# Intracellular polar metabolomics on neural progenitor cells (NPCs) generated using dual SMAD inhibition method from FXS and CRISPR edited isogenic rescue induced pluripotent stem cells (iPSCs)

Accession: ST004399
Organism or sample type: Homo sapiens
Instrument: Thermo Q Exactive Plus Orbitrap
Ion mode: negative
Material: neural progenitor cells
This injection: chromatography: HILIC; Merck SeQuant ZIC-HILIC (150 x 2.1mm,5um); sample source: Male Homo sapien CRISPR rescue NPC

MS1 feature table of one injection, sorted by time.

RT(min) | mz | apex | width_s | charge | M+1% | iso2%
7.66 | 82.945 | 1.4e5 | 31 | - | - | -
7.66 | 335.902 | 1.3e5 | 13 | - | - | -
7.66 | 261.055 | 1.1e5 | 23 | - | - | -
7.66 | 239.077 | 5.0e5 | 11 | 1 | 5 | -
7.66 | 319.006 | 2.9e5 | 7 | 1 | 19 | 43
7.66 | 396.115 | 1.3e5 | 9 | 1 | 16 | -
7.68 | 118.021 | 5.4e5 | 27 | - | - | -
7.68 | 174.040 | 4.0e5 | 21 | - | - | -
7.68 | 146.045 | 3.8e5 | 19 | - | - | -
7.68 | 283.030 | 3.2e5 | 6 | - | - | -
7.68 | 103.002 | 2.9e5 | 23 | - | - | -
7.68 | 361.007 | 2.4e5 | 6 | 1 | 13 | -
7.68 | 130.013 | 1.3e5 | 14 | - | - | -
7.68 | 358.126 | 8.9e4 | 14 | - | - | -
7.68 | 369.121 | 1.9e5 | 6 | 1 | 10 | -
7.68 | 332.045 | 1.2e5 | 14 | - | - | -
7.70 | 162.838 | 9.7e5 | 29 | - | - | -
7.70 | 160.841 | 9.4e5 | 27 | - | - | -
7.70 | 132.867 | 9.0e5 | 21 | - | - | -
7.70 | 112.987 | 7.9e5 | 30 | - | - | -
7.70 | 164.835 | 2.7e5 | 6 | - | - | -
7.70 | 136.890 | 2.0e5 | 30 | - | - | -
7.70 | 169.833 | 1.9e5 | 6 | - | - | -
7.70 | 192.022 | 1.6e5 | 28 | - | - | -
7.70 | 197.092 | 1.5e5 | 28 | - | - | -
7.70 | 170.832 | 1.4e5 | 11 | - | - | -
7.70 | 161.008 | 1.4e5 | 9 | - | - | -
7.70 | 211.973 | 1.3e5 | 6 | - | - | -
7.70 | 245.007 | 1.2e5 | 12 | - | - | -
7.70 | 144.029 | 1.1e5 | 27 | - | - | -
7.70 | 127.002 | 1.1e5 | 13 | - | - | -
7.70 | 213.970 | 1.1e5 | 6 | - | - | -
7.70 | 169.061 | 9.2e4 | 6 | - | - | -
7.70 | 256.059 | 9.1e4 | 7 | - | - | -
7.73 | 199.804 | 7.7e5 | 10 | - | - | -
7.73 | 201.801 | 1.8e5 | 9 | - | - | -
7.73 | 167.034 | 1.5e5 | 37 | - | - | -
7.73 | 187.097 | 1.3e5 | 20 | - | - | -
7.73 | 144.037 | 1.3e5 | 23 | - | - | -
7.73 | 152.045 | 1.3e5 | 18 | - | - | -
